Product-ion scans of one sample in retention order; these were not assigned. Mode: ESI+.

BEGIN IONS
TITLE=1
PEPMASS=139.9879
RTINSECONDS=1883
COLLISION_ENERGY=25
116.9720 999
89.3906 300
84.6441 301
80.2329 354
79.8561 287
77.0561 296
76.1860 280
71.7761 326
61.0690 283
59.5651 279
56.3400 283
54.7490 284
53.1494 324
END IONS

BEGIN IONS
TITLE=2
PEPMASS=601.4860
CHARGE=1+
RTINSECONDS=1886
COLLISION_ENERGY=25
601.4861 999
435.2780 11
331.6594 8
297.1010 21
283.0847 18
281.1059 32
267.0900 15
247.0131 11
229.0016 73
214.9859 25
213.0067 29
202.0777 23
197.0113 17
192.2222 9
END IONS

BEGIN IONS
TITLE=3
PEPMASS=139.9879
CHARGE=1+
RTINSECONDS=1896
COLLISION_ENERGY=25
139.9879 578
116.9717 999
107.0653 251
60.2049 276
51.2949 228
END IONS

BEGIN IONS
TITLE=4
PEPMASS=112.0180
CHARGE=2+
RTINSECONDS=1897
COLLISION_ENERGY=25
202.0777 999
173.5443 771
115.9639 541
112.0181 503
108.5177 556
103.9063 452
103.9024 415
100.0110 687
99.5122 582
98.0071 494
97.0095 844
81.9837 409
76.5399 381
69.5510 377
END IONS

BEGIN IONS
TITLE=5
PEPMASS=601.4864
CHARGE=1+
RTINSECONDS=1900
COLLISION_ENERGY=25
601.4859 999
299.0796 32
283.0851 41
281.1055 48
267.0898 49
252.0175 102
247.0121 120
238.0019 44
232.9965 72
230.0018 39
229.0015 380
214.9857 105
213.0065 146
197.0117 88
END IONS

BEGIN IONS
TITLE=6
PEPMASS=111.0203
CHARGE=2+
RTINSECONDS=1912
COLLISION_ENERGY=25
202.0777 373
191.1023 128
173.5417 201
133.9744 161
128.8739 134
111.0203 357
108.5176 388
106.0148 135
100.0113 166
99.5118 148
97.0096 353
88.5033 137
69.0447 999
59.7541 143
END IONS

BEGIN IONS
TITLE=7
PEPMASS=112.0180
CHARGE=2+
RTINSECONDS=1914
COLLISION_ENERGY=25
202.0777 999
173.5491 576
116.6090 410
108.5175 510
107.8635 368
107.8575 366
98.0074 559
97.0097 625
88.5032 461
85.1481 403
81.2481 389
80.6098 403
69.4819 344
55.7705 371
END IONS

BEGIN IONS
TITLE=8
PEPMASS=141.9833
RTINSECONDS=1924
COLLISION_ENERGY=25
119.6563 946
114.5700 983
114.2292 939
59.4775 914
59.0452 929
57.3637 999
53.2059 899
END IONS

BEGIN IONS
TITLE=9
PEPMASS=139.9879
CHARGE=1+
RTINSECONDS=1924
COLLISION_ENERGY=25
139.9880 410
116.9719 999
116.1019 284
59.9448 231
59.0902 211
END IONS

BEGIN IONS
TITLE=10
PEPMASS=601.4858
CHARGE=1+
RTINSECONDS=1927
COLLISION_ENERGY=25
299.0802 159
297.1006 230
283.0850 188
281.1057 506
267.0900 329
252.0175 296
247.0122 402
232.9964 161
229.0014 999
214.9861 241
213.0066 437
202.0777 144
198.9906 150
197.0114 190
END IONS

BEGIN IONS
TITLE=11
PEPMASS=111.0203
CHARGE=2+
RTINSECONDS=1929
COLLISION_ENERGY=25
202.0777 510
190.3958 176
179.3141 183
173.5434 287
105.6636 180
97.5084 200
97.0094 225
95.6081 190
95.5022 172
91.7316 204
85.7106 196
79.4003 195
69.0448 999
55.7434 180
END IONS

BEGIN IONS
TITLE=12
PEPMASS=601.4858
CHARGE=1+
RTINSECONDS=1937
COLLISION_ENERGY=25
297.1002 140
283.0845 183
281.1059 254
267.0901 230
252.0177 245
247.0120 305
238.0014 120
232.9962 182
229.0014 999
214.9858 301
213.0065 334
202.0777 149
198.9901 98
197.0116 178
END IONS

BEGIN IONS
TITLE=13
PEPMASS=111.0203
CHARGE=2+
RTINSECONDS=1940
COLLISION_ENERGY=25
211.8121 121
202.0777 344
195.4395 138
182.3134 138
173.5427 288
115.9639 206
108.5173 150
97.0093 160
79.1839 125
77.8756 124
69.0448 999
67.3464 137
58.2333 123
54.1959 121
END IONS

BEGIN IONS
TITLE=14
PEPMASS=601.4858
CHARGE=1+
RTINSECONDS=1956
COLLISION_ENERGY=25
297.1005 85
283.0850 114
281.1055 172
267.0901 138
252.0174 295
247.0120 340
238.0016 121
232.9963 214
230.0009 91
229.0014 999
214.9859 348
213.0065 343
198.9909 121
197.0117 243
END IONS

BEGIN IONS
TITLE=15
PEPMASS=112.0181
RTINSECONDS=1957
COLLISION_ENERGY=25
89.0021 999
88.5032 958
85.3984 478
78.0723 554
73.5951 506
68.8390 562
65.5185 574
64.7174 486
61.8200 536
END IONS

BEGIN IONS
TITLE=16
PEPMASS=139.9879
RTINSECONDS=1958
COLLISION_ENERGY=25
139.9878 612
123.9604 481
116.9718 999
97.8829 519
END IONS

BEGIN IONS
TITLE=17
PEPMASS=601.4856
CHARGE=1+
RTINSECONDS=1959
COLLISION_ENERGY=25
246.9632 223
230.9978 574
230.0014 581
229.0015 999
215.9855 252
214.9858 453
214.0068 301
213.0070 269
203.0364 202
202.0777 725
166.9690 269
105.1215 298
END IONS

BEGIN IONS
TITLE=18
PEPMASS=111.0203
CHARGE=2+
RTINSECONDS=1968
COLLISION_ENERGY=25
202.0777 286
183.2805 111
173.5440 178
131.8715 120
115.9642 137
108.5177 263
100.0111 154
99.5121 134
97.0096 435
93.8435 120
86.3902 110
70.0481 117
69.0448 999
66.9800 112
END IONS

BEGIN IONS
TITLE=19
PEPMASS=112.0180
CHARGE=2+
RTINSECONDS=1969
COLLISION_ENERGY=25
202.0777 659
173.5439 312
167.0411 236
133.9746 262
115.9639 273
109.5148 321
108.5174 999
100.5099 255
100.0108 337
99.5122 425
98.0071 719
97.0097 394
95.4202 245
81.3806 234
END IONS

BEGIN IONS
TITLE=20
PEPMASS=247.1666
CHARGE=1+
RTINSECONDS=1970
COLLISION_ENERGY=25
202.0777 168
201.6769 64
173.5429 91
163.4497 62
163.2812 68
148.0877 79
124.0868 999
109.7066 57
102.1913 66
79.3208 56
78.7192 75
68.7889 68
END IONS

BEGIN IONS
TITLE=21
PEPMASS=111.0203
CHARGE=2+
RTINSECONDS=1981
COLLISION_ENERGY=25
210.7640 156
202.0777 394
173.5460 320
151.3747 161
115.9640 160
111.0202 303
100.0109 196
99.5123 185
97.0095 241
89.9898 137
74.4514 157
73.3240 141
69.0448 999
67.7341 155
END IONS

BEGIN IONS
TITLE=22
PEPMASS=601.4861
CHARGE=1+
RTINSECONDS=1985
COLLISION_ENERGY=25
601.4858 999
299.0794 18
297.1007 36
283.0851 30
281.1056 68
267.0900 28
252.0173 26
247.0121 36
232.9966 25
229.0015 115
214.9860 21
213.0064 48
202.0777 16
197.0116 24
END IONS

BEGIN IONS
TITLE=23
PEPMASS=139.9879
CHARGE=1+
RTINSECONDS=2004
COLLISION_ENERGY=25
126.4983 703
117.7738 587
116.9719 999
101.4372 537
88.6967 642
86.8989 666
85.7183 683
68.8607 603
62.3745 632
61.9477 607
57.5998 662
55.6198 644
51.7847 542
51.5556 597
END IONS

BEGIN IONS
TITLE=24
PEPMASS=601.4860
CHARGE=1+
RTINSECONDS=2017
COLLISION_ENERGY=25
601.4859 999
299.0799 46
297.1006 65
283.0851 43
281.1057 128
267.0896 62
252.0174 35
247.0120 69
232.9966 35
229.0015 168
214.9855 41
213.0065 64
202.0777 32
197.0115 46
END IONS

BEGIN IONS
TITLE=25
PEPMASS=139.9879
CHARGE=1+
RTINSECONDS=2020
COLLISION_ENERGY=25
138.1707 884
124.1500 854
123.5472 903
84.2237 999
79.8153 760
72.9365 939
67.7437 892
59.3421 748
54.3788 803
51.2532 782
END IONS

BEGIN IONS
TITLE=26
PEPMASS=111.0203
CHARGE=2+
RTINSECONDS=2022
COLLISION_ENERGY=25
202.0777 999
199.4452 319
179.4389 328
173.5446 724
167.7720 339
133.7003 330
130.8484 348
108.5176 592
106.5675 334
100.8807 419
97.1562 352
97.0095 644
82.4738 352
71.0465 315
END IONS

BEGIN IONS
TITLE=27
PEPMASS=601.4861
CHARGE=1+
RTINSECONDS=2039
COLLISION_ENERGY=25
532.0558 153
419.0547 180
297.1003 252
281.1060 323
267.0901 230
252.0164 180
247.0125 250
229.0013 999
214.9858 162
213.0060 190
205.0045 147
202.0777 381
167.7907 142
101.8573 159
END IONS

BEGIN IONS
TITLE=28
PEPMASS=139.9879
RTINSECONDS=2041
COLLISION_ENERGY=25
137.5199 593
125.2001 650
118.9224 564
116.9717 999
115.3884 668
108.5236 515
60.5307 510
56.6291 561
END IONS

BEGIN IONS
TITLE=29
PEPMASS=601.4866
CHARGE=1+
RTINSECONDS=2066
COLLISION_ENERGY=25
583.9611 290
472.0393 344
377.9750 302
267.0901 320
232.9959 305
229.0014 893
202.0777 999
121.0360 237
END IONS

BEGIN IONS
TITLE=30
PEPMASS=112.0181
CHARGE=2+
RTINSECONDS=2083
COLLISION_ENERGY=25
202.0777 422
173.5433 266
135.9698 213
133.9748 210
117.9593 175
115.9639 547
109.5153 228
108.5176 443
106.0150 179
100.5097 178
100.0110 313
99.5121 202
98.0072 338
97.0096 999
END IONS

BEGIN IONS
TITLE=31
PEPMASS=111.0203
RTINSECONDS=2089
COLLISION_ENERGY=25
111.0202 190
106.0149 214
100.0110 183
97.0096 999
88.0043 122
69.0448 270
END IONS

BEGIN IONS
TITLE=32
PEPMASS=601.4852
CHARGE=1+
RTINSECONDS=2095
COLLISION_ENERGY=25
601.4859 999
299.0802 33
283.0845 32
281.1056 44
267.0900 62
252.0175 58
247.0121 102
232.9963 61
230.0015 36
229.0014 330
214.9859 105
213.0066 114
198.9909 36
197.0116 70
END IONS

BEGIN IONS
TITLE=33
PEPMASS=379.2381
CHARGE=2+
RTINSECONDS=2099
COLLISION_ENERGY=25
658.5885 99
522.9710 85
410.7289 82
356.1736 79
342.6674 85
338.1646 413
333.1589 585
322.4549 75
315.1484 999
221.0335 285
203.0227 263
202.0777 226
182.8582 78
173.5427 333
END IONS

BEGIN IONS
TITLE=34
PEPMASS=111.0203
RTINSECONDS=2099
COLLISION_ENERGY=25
111.0202 213
106.0148 266
102.9561 29
100.0110 160
98.0135 25
97.0095 999
96.0126 22
88.0042 129
87.0073 34
87.0041 21
84.0029 26
78.9989 20
69.0448 33
57.9348 36
END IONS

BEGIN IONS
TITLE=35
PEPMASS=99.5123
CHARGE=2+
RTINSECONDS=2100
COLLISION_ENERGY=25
150.9429 17
150.9317 18
116.1319 14
90.2879 12
83.0856 19
65.5223 13
60.0444 999
57.0134 16
55.0543 51
END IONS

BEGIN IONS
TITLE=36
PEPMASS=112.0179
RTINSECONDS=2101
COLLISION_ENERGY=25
112.0180 135
109.0195 34
107.0125 174
106.0148 234
102.9564 31
100.0111 269
98.0072 681
97.0095 999
89.0051 20
89.0020 86
88.0043 122
78.9990 30
59.9303 33
57.9348 52
END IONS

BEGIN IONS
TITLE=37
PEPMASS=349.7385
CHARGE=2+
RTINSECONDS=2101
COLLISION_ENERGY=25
375.2188 364
355.6601 347
298.7229 346
291.6622 365
284.9030 469
246.5156 370
235.4144 353
202.0777 999
173.5434 511
154.3502 384
150.9342 596
143.0219 380
137.9308 344
115.8031 434
END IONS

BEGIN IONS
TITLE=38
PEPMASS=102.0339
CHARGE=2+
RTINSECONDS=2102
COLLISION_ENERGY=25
111.0391 116
108.5364 35
99.5311 530
97.0284 232
90.5259 64
88.0232 999
85.5205 210
79.0179 119
76.5152 389
67.5099 78
61.0479 35
61.0397 51
60.0445 685
56.9648 533
END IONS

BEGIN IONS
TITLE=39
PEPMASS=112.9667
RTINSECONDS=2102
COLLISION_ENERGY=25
99.0060 53
98.0072 233
93.9513 20
90.0008 282
89.0020 999
79.9964 30
75.9565 21
71.9403 23
60.9874 23
59.9303 50
57.9436 20
END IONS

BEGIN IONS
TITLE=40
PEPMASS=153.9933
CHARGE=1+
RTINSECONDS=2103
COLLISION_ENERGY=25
135.9700 175
119.9570 76
118.9673 74
117.9594 301
112.9667 327
112.0179 153
101.0114 132
99.0059 68
98.0072 288
90.0008 263
89.9508 106
89.0020 999
79.9966 89
71.9402 319
END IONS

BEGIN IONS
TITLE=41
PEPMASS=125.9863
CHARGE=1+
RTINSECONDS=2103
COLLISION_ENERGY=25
92.0180 581
84.9598 999
84.0444 451
51.0430 310
END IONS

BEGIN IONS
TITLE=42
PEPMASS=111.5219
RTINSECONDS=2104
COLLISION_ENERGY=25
102.9562 16
100.9569 14
100.0141 12
100.0110 39
98.9613 22
98.0072 86
97.0095 289
91.0058 20
89.0020 378
88.0042 999
78.9990 37
74.9375 13
57.9348 36
END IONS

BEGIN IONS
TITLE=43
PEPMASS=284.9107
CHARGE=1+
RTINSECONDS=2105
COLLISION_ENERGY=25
261.8953 524
244.0116 999
233.9000 514
220.9951 735
210.8837 469
202.9841 445
202.0777 939
191.9287 381
131.0001 496
115.9567 333
115.1078 352
112.9800 413
104.0995 326
61.9448 343
END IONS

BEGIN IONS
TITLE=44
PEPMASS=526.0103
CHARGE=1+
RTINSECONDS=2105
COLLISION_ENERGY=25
502.9970 218
497.4089 72
484.9861 71
479.9795 822
461.9692 393
341.3046 114
202.0777 191
168.0966 63
150.9200 72
141.0130 73
117.9975 500
107.9058 65
99.9869 999
75.0407 62
END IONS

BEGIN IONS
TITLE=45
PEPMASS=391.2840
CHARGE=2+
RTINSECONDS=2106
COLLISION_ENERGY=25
741.5183 15
630.8497 23
350.2409 41
349.7389 19
338.7317 53
338.2319 52
329.7275 39
329.2252 23
279.1595 35
202.0777 30
173.5467 42
167.0338 198
150.0266 51
149.0232 999
END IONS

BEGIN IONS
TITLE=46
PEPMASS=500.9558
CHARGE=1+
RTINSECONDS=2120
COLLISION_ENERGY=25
346.8883 343
323.1615 345
279.1898 469
222.8039 366
215.0186 409
208.0314 343
202.0777 999
150.9387 344
150.9278 342
END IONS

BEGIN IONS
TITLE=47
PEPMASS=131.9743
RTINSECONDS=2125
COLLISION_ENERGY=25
118.9672 40
117.9594 111
116.9718 108
115.9639 380
113.9636 23
111.0202 51
100.0139 31
98.0072 67
97.0095 231
89.0019 330
88.0042 999
87.0041 21
86.0964 45
78.9990 54
END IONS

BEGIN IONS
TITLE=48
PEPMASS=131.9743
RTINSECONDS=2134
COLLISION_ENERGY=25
118.9673 38
117.9594 111
116.9718 102
115.9640 378
113.9636 42
111.0202 60
100.0139 31
98.0072 78
97.0095 233
89.0020 357
88.0042 999
87.0041 34
86.0965 73
78.9989 55
END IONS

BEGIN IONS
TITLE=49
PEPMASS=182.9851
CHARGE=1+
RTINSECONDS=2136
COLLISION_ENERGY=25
159.9691 119
141.9832 120
141.9584 259
140.9511 33
131.9742 225
126.9719 46
118.9672 356
116.9718 30
113.9636 999
100.9568 36
90.9477 63
72.9372 79
59.9303 28
56.9423 68
END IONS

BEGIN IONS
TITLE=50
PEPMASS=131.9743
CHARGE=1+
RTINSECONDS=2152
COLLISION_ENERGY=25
118.9673 26
117.9594 129
116.9718 99
115.9640 378
113.9637 43
111.0203 45
100.0139 30
98.0072 73
97.0095 254
89.0020 328
88.0043 999
87.0041 48
86.0965 87
78.9990 62
END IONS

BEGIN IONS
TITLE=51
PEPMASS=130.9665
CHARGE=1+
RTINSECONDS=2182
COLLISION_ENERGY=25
116.9718 95
115.9640 272
113.9636 549
111.0202 97
110.0200 121
108.9582 43
106.0148 166
99.0135 40
97.0095 740
96.0093 450
90.9478 68
88.0042 105
87.0040 999
72.9371 39
END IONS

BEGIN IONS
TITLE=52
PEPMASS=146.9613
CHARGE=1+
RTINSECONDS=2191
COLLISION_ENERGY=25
121.0283 999
107.9505 486
105.0448 445
102.0636 421
97.0076 951
58.9736 458
END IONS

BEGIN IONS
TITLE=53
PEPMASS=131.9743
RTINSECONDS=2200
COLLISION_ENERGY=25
117.9594 103
116.9718 118
115.9640 313
113.9636 62
112.0179 40
111.0202 108
109.0191 37
107.0125 54
106.0148 271
98.0072 316
97.0095 999
89.0021 37
88.0042 92
86.0964 288
END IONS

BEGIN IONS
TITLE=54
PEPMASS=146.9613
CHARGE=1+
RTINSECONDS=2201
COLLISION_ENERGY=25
125.9608 983
121.0397 715
121.0285 999
120.1523 773
98.9475 777
END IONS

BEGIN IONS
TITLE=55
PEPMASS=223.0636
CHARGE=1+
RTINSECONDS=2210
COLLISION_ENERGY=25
223.0637 200
202.0777 92
200.9724 202
177.9564 125
159.9691 350
156.9826 122
155.9747 208
141.9584 624
138.0551 55
137.9642 96
132.9590 66
131.9742 211
114.9482 53
113.9636 999
END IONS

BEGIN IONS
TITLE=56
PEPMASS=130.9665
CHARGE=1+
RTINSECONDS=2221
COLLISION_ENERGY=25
116.9718 107
115.9640 349
113.9636 623
108.9584 30
97.0095 271
96.0093 70
90.9477 59
88.0043 999
87.0041 931
84.0808 23
84.0445 25
78.9989 52
77.9988 250
72.9371 45
END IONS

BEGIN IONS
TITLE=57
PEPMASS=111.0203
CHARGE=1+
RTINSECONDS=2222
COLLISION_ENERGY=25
108.9583 90
106.0148 67
99.9480 18
99.0134 25
97.0095 330
96.0093 549
90.9477 167
88.0042 43
87.0041 999
77.9987 34
72.9372 99
57.9349 13
55.9344 23
END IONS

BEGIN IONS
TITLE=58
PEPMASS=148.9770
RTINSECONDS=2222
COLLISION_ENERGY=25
148.9770 761
138.8985 373
130.9666 553
130.0076 347
125.9607 445
121.0284 999
107.9505 448
97.0076 756
79.9930 363
71.9293 462
65.0387 461
64.9002 352
59.0161 395
END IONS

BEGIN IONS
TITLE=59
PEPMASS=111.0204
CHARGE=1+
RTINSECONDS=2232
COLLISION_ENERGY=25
108.9582 90
102.9562 10
99.9480 17
98.9614 14
97.0095 81
96.0093 46
90.9477 155
88.0042 354
87.0040 999
78.9992 14
77.9988 298
72.9371 100
55.9345 21
END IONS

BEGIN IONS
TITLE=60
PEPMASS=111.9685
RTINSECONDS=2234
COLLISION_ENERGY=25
98.0072 186
97.0095 330
89.0020 760
88.0042 999
78.9990 34
70.0652 37
69.0449 31
57.9349 57
END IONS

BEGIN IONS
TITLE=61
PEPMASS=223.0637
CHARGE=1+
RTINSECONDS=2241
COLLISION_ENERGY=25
223.0633 193
202.0777 87
200.9720 153
177.9562 99
159.9692 305
156.9825 98
155.9747 181
150.9317 49
141.9584 595
137.9642 55
132.9589 63
131.9743 174
113.9636 999
82.0653 52
END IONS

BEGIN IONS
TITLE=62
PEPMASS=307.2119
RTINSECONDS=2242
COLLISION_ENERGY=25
307.2119 427
289.2018 189
239.1132 481
223.1178 119
221.1026 166
202.0777 165
172.0137 73
171.0139 999
169.9132 69
169.8952 64
155.0190 207
153.0035 334
150.9474 83
150.9386 80
END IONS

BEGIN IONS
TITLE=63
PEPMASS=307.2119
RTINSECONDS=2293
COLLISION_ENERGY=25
307.2120 411
289.2018 184
239.1129 370
223.1181 106
221.1026 193
202.0777 143
171.0139 999
156.0182 78
155.0190 202
153.0034 290
150.9468 50
150.9359 56
137.0084 59
134.1703 44
END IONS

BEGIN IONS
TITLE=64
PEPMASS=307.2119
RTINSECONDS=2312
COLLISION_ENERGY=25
307.2123 405
289.2012 164
285.2758 56
255.8811 58
239.1127 406
223.1186 128
221.1029 178
202.0777 145
171.0139 999
155.0189 163
153.0032 338
150.9712 65
150.9387 68
150.9319 69
END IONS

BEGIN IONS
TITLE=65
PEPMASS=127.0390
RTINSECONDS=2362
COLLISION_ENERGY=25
127.0389 999
116.0379 54
109.0760 117
109.0284 141
108.0443 130
100.0756 63
99.8628 54
86.0840 72
85.0761 69
82.0651 83
81.0698 164
70.0652 94
68.0497 81
67.9349 83
END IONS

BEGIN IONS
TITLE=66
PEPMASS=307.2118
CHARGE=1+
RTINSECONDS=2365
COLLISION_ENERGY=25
307.2124 342
289.2016 167
240.1151 59
239.1128 378
223.1180 128
221.1025 230
207.8117 49
202.0777 140
179.9616 45
171.0139 999
155.0188 196
153.0034 310
150.9383 74
150.9315 90
END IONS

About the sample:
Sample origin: Homo sapiens
MS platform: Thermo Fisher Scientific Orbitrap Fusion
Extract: methanol
Material: infant stool
Clinical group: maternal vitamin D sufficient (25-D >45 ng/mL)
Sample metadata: vitamin d status: High; sample source: Infant Stool MS Ionization; chromatography: Reversed phase; Phenomenex Luna C18 (100 mm x 1 mm, 3-micron, 100 angstrom Pore)
Project: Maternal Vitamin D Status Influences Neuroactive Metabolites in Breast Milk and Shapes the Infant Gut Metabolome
